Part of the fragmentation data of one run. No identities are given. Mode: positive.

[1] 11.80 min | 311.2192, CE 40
311.2195 100
264.8731 70
208.8832 59
226.8938 45
232.9283 27
84.9603 25
282.8827 24
190.8724 21
236.8786 15
158.9281 13
250.9412 11
254.8887 10
180.8887 9
216.7755 9
296.9281 8
278.8881 7
236.9058 7
268.9317 6
214.9169 6
197.8912 6
204.9342 6
265.8754 6

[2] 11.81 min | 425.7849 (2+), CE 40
319.1945 100
337.2050 78
532.3761 72
86.0969 50
232.9283 44
213.9588 27
158.9280 22
163.0154 21
125.0001 20
349.2419 19
320.1985 19
250.9390 19
533.3812 19
214.9176 19
84.9603 18
502.3286 18
367.2520 17
83.0861 16
443.1630 12
186.9238 12
69.0705 12
338.2077 11

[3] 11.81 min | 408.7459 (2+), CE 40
232.9283 100
214.9178 51
362.8861 51
158.9279 37
250.9388 33
186.9229 29
317.1790 27
380.8969 25
84.9603 23
500.3137 13
204.9336 13
344.8756 13
86.0970 9
176.9385 9
246.9439 7
318.1821 4
335.1905 4
376.9015 4
319.1940 4
163.0159 3
501.3174 3
125.0002 3

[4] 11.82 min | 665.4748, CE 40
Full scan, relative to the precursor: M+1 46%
665.4689 100
353.1983 39
241.1117 23
409.2250 18
300.9424 17
232.9291 17
300.9838 17
371.2106 16
259.1227 12
158.9288 9
214.9177 9
56.9655 8
493.2904 7
205.0745 7
96.9754 6
107.9464 6
250.0663 6

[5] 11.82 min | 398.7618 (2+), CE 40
478.3293 100
319.1945 99
337.2050 60
86.0970 53
339.2206 30
321.2103 26
163.0156 20
125.0001 19
320.1977 18
479.3325 16
56.9656 16
313.2054 15
338.2073 11
71.0737 8
419.2559 7
184.0734 7
214.0178 7
351.2212 5
57.0707 5
295.1950 4
502.3325 4
331.2162 4

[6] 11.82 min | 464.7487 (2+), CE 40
433.3441 100
464.7505 87
443.1624 68
86.0969 67
425.1517 61
310.9157 55
504.3440 54
369.9889 32
441.7448 27
577.5182 25
214.0352 23
163.0155 23
236.9146 22
309.6226 21
125.0000 21
292.9049 21
81.0704 20
95.0860 20
328.9262 19
313.2050 19
444.1674 19
426.1558 17

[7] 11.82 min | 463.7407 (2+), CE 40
463.7409 100
443.1628 91
425.1521 82
502.3290 78
86.0969 77
310.9157 62
369.9889 36
440.7381 30
575.5023 29
309.6233 28
81.0704 28
163.0155 26
328.9264 26
95.0860 25
292.9050 24
313.2050 24
67.0549 22
236.9148 21
125.0000 20
478.3286 19
503.3319 19
351.9781 18

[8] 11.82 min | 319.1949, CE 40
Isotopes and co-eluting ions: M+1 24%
319.1941 100
56.9655 23
206.9290 21
160.9235 16
84.9602 15
224.9393 14
213.9672 12
188.9186 10
132.9286 9
110.9755 9
178.9342 7
128.9861 6
71.9525 6
158.9275 4
260.1128 4
97.9677 3
232.9275 3
239.0957 3
114.9179 3
218.8681 3
200.0922 2
294.8743 2

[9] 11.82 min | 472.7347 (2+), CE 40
449.2099 100
86.0970 82
449.7156 79
585.1458 74
577.5194 70
385.9608 69
326.8875 69
441.1256 66
362.2364 60
504.3449 58
313.2050 53
270.8968 49
252.8864 44
319.1945 44
84.9602 39
81.0706 34
95.0861 34
456.2143 29
337.2061 29
67.0549 29
232.9275 27
69.0706 26

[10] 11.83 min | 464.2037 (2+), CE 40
443.1628 100
425.1519 88
86.0969 81
310.9156 64
502.3290 62
504.3441 41
369.9887 41
440.7383 30
163.0157 28
309.6233 28
236.9148 28
292.9048 27
81.0704 26
328.9257 25
125.0000 24
351.9784 23
95.0860 22
67.0549 22
577.5174 22
313.2048 22
575.5034 22
478.3296 20

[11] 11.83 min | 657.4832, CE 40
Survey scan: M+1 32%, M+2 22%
300.9741 100
232.9293 58
219.1278 47
219.1486 45
158.9277 33
300.9312 32
319.1940 27
339.2173 27
590.6792 25
86.0971 24
568.2015 22
68.0994 20
80.0691 19

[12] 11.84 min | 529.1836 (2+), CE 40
232.9282 100
481.9355 69
250.9387 45
158.9277 44
506.1785 42
214.9175 41
84.9601 34
86.0969 32
575.5035 31
186.9226 27
577.5173 25
310.9154 23
506.6794 17
81.0705 16
842.5209 15
95.0859 15
515.3288 15
204.9332 14
576.5049 13
180.9573 12
328.9262 12
319.1933 11

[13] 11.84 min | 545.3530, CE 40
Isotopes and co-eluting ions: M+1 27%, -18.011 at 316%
84.9602 100
531.3372 74
513.3259 60
232.9282 31
158.9285 21
214.9189 16
250.9399 13
186.9241 12
508.2012 11
507.7018 10
56.9656 9
503.3415 9
300.9521 8
319.1924 7
506.1789 7
498.6916 6
58.9612 6
337.2058 6
67.0549 6
362.8857 6
481.9354 5
176.9392 5

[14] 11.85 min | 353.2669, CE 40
339.2204 100
321.2100 61
56.9655 20
340.2236 10
84.9602 10
322.2137 7
232.9282 5
110.9760 4
71.9525 4
158.9280 4
215.2014 3
128.9855 3
250.9389 2
174.9007 2
72.9601 2
97.9674 2
220.9060 2
241.1110 2
339.2695 2
186.9233 2
70.9808 1
204.9331 1

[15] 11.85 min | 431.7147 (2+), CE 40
408.7117 100
409.2135 45
431.7145 43
409.7185 30
319.1949 22
136.9313 16
84.9603 16
424.1923 15
154.9419 14
362.2365 14
337.2049 14
473.1977 14
350.2371 11
422.7100 10
210.9680 10
442.2027 8
306.2791 8
417.7165 7
172.9523 6
455.1867 6
192.8892 6
228.9781 5

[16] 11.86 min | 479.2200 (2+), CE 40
456.2171 100
456.7188 44
309.0892 14
319.1945 11
300.0841 9
457.2221 8
213.9183 8
86.1002 8
337.2054 7
400.9475 7
192.8847 7
473.1288 7
136.9268 6
86.0934 6
313.2055 6
154.9373 6
163.0113 6
298.9848 6
210.8951 5
575.5032 5
232.9286 5
449.1298 5

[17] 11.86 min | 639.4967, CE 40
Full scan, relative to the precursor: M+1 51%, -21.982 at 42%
639.4947 100
300.9493 4
71.0518 3
71.0567 2
300.9904 2
232.9284 1
303.2296 1
259.7097 1
486.3594 1
265.2589 1
242.1758 1
54.9738 1
50.0270 1

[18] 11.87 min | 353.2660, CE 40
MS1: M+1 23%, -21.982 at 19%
339.2203 100
321.2099 64
56.9655 22
84.9603 13
340.2237 13
322.2138 8
232.9286 7
158.9278 6
110.9756 6
216.0503 6
71.9526 5
216.0234 4
204.9337 3
186.9230 3
250.9389 3
128.9859 3
206.9301 2
70.9811 2
174.8999 2
72.9602 2
220.9044 2
97.9676 2

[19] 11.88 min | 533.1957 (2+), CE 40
510.1937 100
510.6935 40
319.1945 35
519.1991 29
232.9284 27
337.2056 23
84.9603 18
186.9227 15
214.9171 13
274.0529 13
519.6973 12
510.2686 12
158.9276 12
459.1768 10
250.9392 10
487.1913 10
81.0702 9
95.0856 9
300.9437 9
86.0966 9
487.6923 7
473.1295 6

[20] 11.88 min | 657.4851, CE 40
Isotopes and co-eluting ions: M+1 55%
300.9501 100
232.9280 79
301.0022 65
337.2054 63
593.6221 58
319.1945 52
495.5228 49
57.9522 45
64.0159 43
60.0491 42

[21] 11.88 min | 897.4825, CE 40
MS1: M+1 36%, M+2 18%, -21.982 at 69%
897.4781 100
154.9414 83
216.1018 81
136.9312 77
319.1945 71
337.2038 66
298.9841 52
172.9522 44
316.9933 33
337.2731 30
473.1952 29
300.9537 17
280.9743 15
617.2390 15
81.0703 15
543.1981 14
210.9684 12
228.9785 12
455.1855 11
190.9637 11
753.4368 11
647.6417 10

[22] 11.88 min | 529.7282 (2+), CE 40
232.9282 100
481.9358 73
506.1798 57
158.9278 49
84.9602 47
250.9392 46
577.5167 41
215.7205 40
214.9178 38
86.0971 35
529.7267 30
506.6786 29
310.9146 27
186.9234 25
507.1853 25
81.0703 22
844.5318 18
95.0858 16
576.5078 16
204.9338 15
515.3321 14
483.1777 13

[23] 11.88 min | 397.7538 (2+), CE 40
319.1941 100
478.3288 77
337.2046 70
86.0969 39
163.0154 16
124.9999 14
56.9655 13
213.6149 11
366.2310 10
313.2052 9
476.3124 7
351.2200 7
338.2392 7
71.0737 7
184.0734 6
502.3305 6
84.9602 6
419.2573 5
317.1785 5
57.0706 4
81.0704 4
95.0860 3

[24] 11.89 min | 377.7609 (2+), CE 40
377.7606 100
232.9283 10
98.9758 8
283.1948 8
56.9656 7
158.9279 6
233.9319 6
158.9966 6
84.9602 5
97.0289 5
354.2312 5
250.9391 4
336.2224 4
398.2747 3
214.9179 3
186.9231 3
363.8901 3
85.0290 2
216.9261 2
57.0707 2
140.0229 2
69.0342 2

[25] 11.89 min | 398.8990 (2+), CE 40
319.1943 100
478.3290 98
337.2048 62
86.0969 54
339.2205 31
321.2098 23
163.0155 21
125.0000 18
479.3322 18
320.1974 18
56.9655 17
313.2048 15
338.2051 11
71.0737 9
419.2559 7
184.0737 7
232.9285 6
351.2204 6
84.9602 5
331.2161 4
57.0707 4
295.1940 4

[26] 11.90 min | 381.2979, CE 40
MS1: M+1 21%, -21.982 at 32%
381.2982 100
236.9214 38
232.9283 37
84.9602 31
158.9278 27
250.9391 24
162.9207 24
254.9315 18
204.9339 10
366.8768 10
300.9632 10
214.9181 9
186.9232 9
218.9099 9
190.9163 8
88.9533 8
176.9379 7
354.2102 7
208.9273 7
174.9008 6
180.9320 6
56.9655 5

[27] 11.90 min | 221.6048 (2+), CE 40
58.0659 100
206.9288 50
160.9235 41
84.9602 32
224.9393 29
90.9771 29
132.9286 28
188.9185 26
178.9342 23
192.9110 16
174.9004 13
114.9180 10
138.0912 8
215.0446 8
160.0757 7
96.0812 6
148.0756 6
161.0121 6
74.0606 5
215.0714 5
196.9443 5
56.9654 4

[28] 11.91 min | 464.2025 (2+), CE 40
443.1629 100
86.0970 93
425.1522 90
310.9156 80
502.3293 67
369.9887 48
504.3444 41
440.7375 36
81.0704 32
328.9269 31
163.0156 31
232.9278 30
236.9152 30
95.0859 29
309.6230 29
158.9278 28
478.3302 27
124.9999 26
313.2050 24
441.7437 24
575.5029 24
67.0549 23

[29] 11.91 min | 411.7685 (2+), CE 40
109.0652 100
97.0652 87
319.1944 37
337.2047 27
86.0970 25
339.2218 24
504.3447 21
502.3286 21
69.0706 19
81.0704 16
95.0861 15
321.2097 15
214.7589 14
320.1982 12
83.0862 12
109.1016 11
123.0808 11
503.3336 11
151.0757 10
338.2065 8
163.0156 8
214.7324 8

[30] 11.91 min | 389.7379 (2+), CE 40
214.4258 100
473.1978 48
84.9602 36
136.9313 30
232.9293 28
455.1877 27
154.9421 21
210.9684 20
172.9527 18
62.4130 16
158.9280 15
250.9394 14
319.1939 13
300.9835 13
55.0550 12
69.0705 12
83.0860 11
300.9438 11
214.9186 10
57.0707 10
474.2035 9
475.2094 8

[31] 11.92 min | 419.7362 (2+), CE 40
396.7355 100
397.2373 53
214.4176 37
419.7350 32
98.9761 26
84.9602 23
226.6031 22
232.9286 20
235.6088 16
221.6327 14
405.7387 13
158.9282 13
110.9756 12
163.0155 12
86.0968 10
406.2396 10
149.0236 10
232.6038 9
218.6073 9
283.1940 9
128.9857 9
300.9531 8

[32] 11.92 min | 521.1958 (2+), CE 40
507.1981 100
507.7010 38
498.1933 29
213.6112 26
232.9285 24
213.6375 18
319.1939 16
498.6933 16
84.9604 14
337.2070 11
456.1817 10
184.0739 9
158.9286 9
214.9183 8
300.9469 8
186.9236 8
362.8842 7
313.2051 6
250.9380 6
473.1303 6
449.1300 6
265.0473 6

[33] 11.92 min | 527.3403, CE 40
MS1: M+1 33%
84.9602 100
513.3255 80
232.9279 35
158.9279 23
495.3128 16
250.9393 13
214.9181 11
176.9389 7
186.9226 7
102.9706 7
527.3439 7
300.9451 7
300.9812 6
56.9655 6
384.8890 6
204.9330 6
236.9216 5
162.9207 5
365.1054 5
514.3197 4
350.3706 4
505.1765 4

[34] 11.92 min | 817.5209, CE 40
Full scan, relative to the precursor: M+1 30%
817.5255 100
300.9823 60
709.2974 32
300.9406 31
739.9343 18
392.8429 15
98.9361 13
157.1218 13
119.8758 13

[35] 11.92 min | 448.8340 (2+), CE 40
206.9291 100
188.9183 81
336.8864 75
160.9234 43
354.8964 41
224.9393 41
214.1570 25
232.9279 23
318.8768 19
84.9600 17
448.8338 15
250.9378 14
214.9170 12
178.9345 10
158.9276 10
136.9309 10
300.9652 10
425.2162 9
186.9233 9
466.8429 8
350.9030 8
214.1230 7

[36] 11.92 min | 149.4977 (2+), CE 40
84.9603 100
221.6244 11
218.4020 9
221.6455 7
191.0437 6
218.3579 5
52.7745 4
136.8119 4
75.9308 4
66.3577 4

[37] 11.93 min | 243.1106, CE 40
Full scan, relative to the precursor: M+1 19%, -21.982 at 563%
243.1107 100
84.9603 35
214.1449 20
196.9722 18
214.9829 11
210.9503 9
229.0744 8
182.9568 8
201.0073 8
88.9529 6
228.9600 6
182.9963 6
214.1710 6
56.9654 5
164.9458 4
220.8840 4
210.9900 4
229.0006 3
102.9706 3
196.9019 3
166.9606 3
164.9869 2

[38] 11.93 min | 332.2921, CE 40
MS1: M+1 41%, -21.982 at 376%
332.2926 100
84.9602 38
158.9277 30
232.9287 25
322.8699 23
294.8733 12
186.9235 11
300.9638 11
250.9370 10
56.9654 9
204.9340 9
304.8587 8
318.9132 8
176.9386 8
276.8645 8
248.8701 7
306.8734 6
273.0296 5
220.8744 5
214.9177 5
308.8892 4
266.8805 4

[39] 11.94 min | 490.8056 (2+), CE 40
232.9282 100
362.8856 53
468.2170 51
214.9176 45
250.9386 39
380.8963 38
158.9279 35
186.9228 30
213.8422 24
84.9602 19
319.1946 17
204.9334 17
337.2047 13
344.8758 11
468.7186 11
350.1671 10
176.9379 9
309.0885 6
81.0704 6
246.9441 6
95.0857 5
300.9802 5

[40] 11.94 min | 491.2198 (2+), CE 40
232.9282 100
362.8858 56
468.2173 49
214.9176 42
250.9387 38
380.8963 34
158.9278 32
186.9229 28
84.9603 20
468.7192 19
204.9333 13
319.1950 13
337.2045 12
344.8753 9
176.9388 8
309.0892 7
246.9433 6
473.1297 6
213.8504 6
458.8560 5
320.1985 5
350.1659 5

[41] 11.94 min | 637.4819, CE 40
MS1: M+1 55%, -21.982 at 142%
637.4806 100
215.0658 50
300.9555 13
232.9282 8
214.9193 5
79.0552 5
573.4031 4
610.0740 4
506.8465 4
106.9019 4
558.1249 4

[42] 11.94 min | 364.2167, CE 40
336.2210 100
364.2163 98
84.9602 84
322.8690 65
232.9281 57
158.9279 55
318.2106 52
216.1060 38
276.8633 33
294.8736 31
304.8575 25
250.9391 24
186.9230 16
204.9341 15
334.2046 15
214.9178 13
56.9655 12
336.8838 12
176.9390 12
337.2229 11
248.8684 10
316.1943 10

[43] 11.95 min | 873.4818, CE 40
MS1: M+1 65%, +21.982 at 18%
154.9413 100
873.4760 97
136.9311 92
298.9845 55
172.9529 49
316.9946 38
319.1954 32
300.9796 27
337.2062 26
337.2741 20
280.9744 17
473.2049 13
78.0343 13
262.1855 13
245.2042 12
184.0077 12

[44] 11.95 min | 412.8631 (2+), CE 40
282.9050 100
232.9280 67
339.2209 51
217.5941 41
97.0651 40
84.9603 38
109.0653 38
158.9274 37
504.3453 35
250.9384 33
214.9171 31
236.9218 31
86.0968 28
319.1950 24
321.2098 24
366.8748 24
337.2046 19
204.9335 17
81.0705 17
186.9239 16
162.9207 15
320.1987 14

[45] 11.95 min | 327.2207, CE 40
313.2047 100
56.9656 24
84.9601 22
295.1942 18
215.1270 17
327.2224 14
312.8975 13
158.9285 9
232.9293 9
215.1008 9
248.9009 8
314.2088 8
298.8835 7
319.1960 7
317.1794 6
250.9389 6
71.9526 5
149.0128 5
132.9019 4
81.0706 4
174.9004 4
300.9430 4

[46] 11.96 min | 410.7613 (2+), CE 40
319.1948 100
109.0651 84
97.0652 80
337.2052 74
502.3278 66
86.0969 50
232.9284 45
84.9602 29
216.4824 27
158.9276 26
81.0704 25
69.0707 23
320.1989 21
151.0754 21
339.2218 21
95.0859 18
216.4550 17
250.9397 16
109.1015 16
382.8371 16
125.0000 16
163.0161 15

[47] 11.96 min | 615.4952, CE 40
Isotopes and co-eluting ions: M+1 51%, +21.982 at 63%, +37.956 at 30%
615.4937 100
300.9758 6
303.7443 3
300.9442 3
117.8683 3

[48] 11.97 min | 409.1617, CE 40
232.9283 100
409.1623 69
158.9279 55
250.9387 42
84.9602 38
362.8860 37
214.9178 31
380.8970 26
186.9230 24
319.1946 19
337.2049 16
204.9335 15
176.9382 14
300.9548 10
344.8753 9
317.1780 7
248.9009 6
246.9435 6
56.9654 4
86.0968 4
366.8624 4
81.0703 4

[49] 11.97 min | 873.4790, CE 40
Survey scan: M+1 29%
136.9313 100
154.9415 99
873.4826 84
298.9828 67
172.9526 55
300.9418 50
300.9836 49
319.1934 37
337.2044 35
316.9919 30
313.2737 22
88.9806 19
124.9076 16

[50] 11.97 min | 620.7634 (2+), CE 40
214.8522 100
232.9285 78
214.9166 38
492.8391 33
474.8323 27
300.9706 26
250.9389 25
186.9228 22
204.9331 13
362.8868 13
158.9277 11
380.8957 11
147.9682 8
321.4409 8
141.9593 7
115.1633 7
157.9757 7

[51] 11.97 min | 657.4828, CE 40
300.9548 100
62.4652 34
314.5972 20
216.7062 20
355.5041 19
66.2078 18
98.3312 17
54.8685 17
152.6251 17
114.0132 16
85.8415 16

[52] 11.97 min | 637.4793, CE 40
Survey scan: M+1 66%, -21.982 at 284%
637.4802 100
300.9770 18
300.9422 10
202.2509 8
232.9302 8
389.9977 7
109.1021 7
96.9413 7
210.0558 6
136.0498 6

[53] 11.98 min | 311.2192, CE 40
311.2191 100
264.8728 66
208.8831 54
226.8936 41
282.8826 27
190.8725 21
84.9602 20
236.8790 14
254.8887 10
232.9280 9
297.0528 7
197.8916 6
215.8641 6
215.8714 6
278.8887 6
180.8885 5
172.8627 5
179.8810 5
296.9276 5
219.2593 4
121.0646 4
265.8744 4

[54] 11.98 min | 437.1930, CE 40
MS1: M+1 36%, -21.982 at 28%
437.1911 100
232.9282 13
84.9603 9
158.9277 8
300.9829 6
136.9311 6
154.9420 5
172.9518 5
300.9420 4
250.9368 4
401.8580 3
404.8517 3
214.9179 3
316.9925 3
204.9340 3
186.9227 2
56.9654 2
234.8727 2
117.1287 2

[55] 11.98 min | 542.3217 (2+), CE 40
104.1073 100
542.3213 98
483.2477 56
232.9284 42
146.9817 29
86.0969 27
214.9180 22
474.8328 19
250.9385 17
492.8438 17
219.0468 13
158.9283 12
362.8847 12
219.0199 12
186.9232 11
282.9038 10
337.2742 9
412.8607 8
84.9602 7
380.8975 6
484.2557 5
204.9346 5

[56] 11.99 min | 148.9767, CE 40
84.9602 100
62.3841 5
70.6707 4
122.4349 4
71.0698 4

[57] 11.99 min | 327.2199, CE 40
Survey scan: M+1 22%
313.2046 100
295.1943 19
56.9656 19
84.9602 13
314.2097 9
232.9302 8
219.2607 8
327.2218 6
248.9016 5
319.1939 5
312.9026 5
313.2453 5
158.9285 5
298.8835 5
214.9187 4
219.2383 4
176.9389 4
72.9605 4
300.9474 3
250.9405 3
95.0860 3
174.9006 3

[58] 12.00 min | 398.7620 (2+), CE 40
319.1944 100
478.3290 83
337.2046 68
86.0969 48
215.0567 20
163.0155 20
479.3325 18
125.0001 18
339.2201 18
56.9656 16
320.1969 15
366.2313 14
321.2108 12
313.2072 11
232.9283 11
84.9602 11
351.2213 8
338.2075 8
184.0733 8
71.0735 7
338.2400 6
300.9538 5

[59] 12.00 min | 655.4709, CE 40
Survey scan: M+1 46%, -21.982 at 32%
300.9443 100
300.9882 70
524.1203 35
444.4645 34
492.9732 29
53.0282 28
182.1181 27

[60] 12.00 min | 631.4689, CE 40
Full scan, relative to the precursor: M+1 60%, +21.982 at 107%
300.9446 100
300.9885 58
62.4911 44
62.4943 34
443.2592 30
51.1703 24
212.6321 22
61.6193 19

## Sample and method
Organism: Triticum aestivum
MS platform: Thermo Q Exactive HF-X Orbitrap
Sample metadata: extract: 80% methanol; material: grain; strain: Zhengmai 7698; method: positive polarity, C18; chromatography: Reversed phase; Thermo Hypersil GOLD C18 (100 x 2.1mm, 1.9um); cultivar: ZM7698
Title: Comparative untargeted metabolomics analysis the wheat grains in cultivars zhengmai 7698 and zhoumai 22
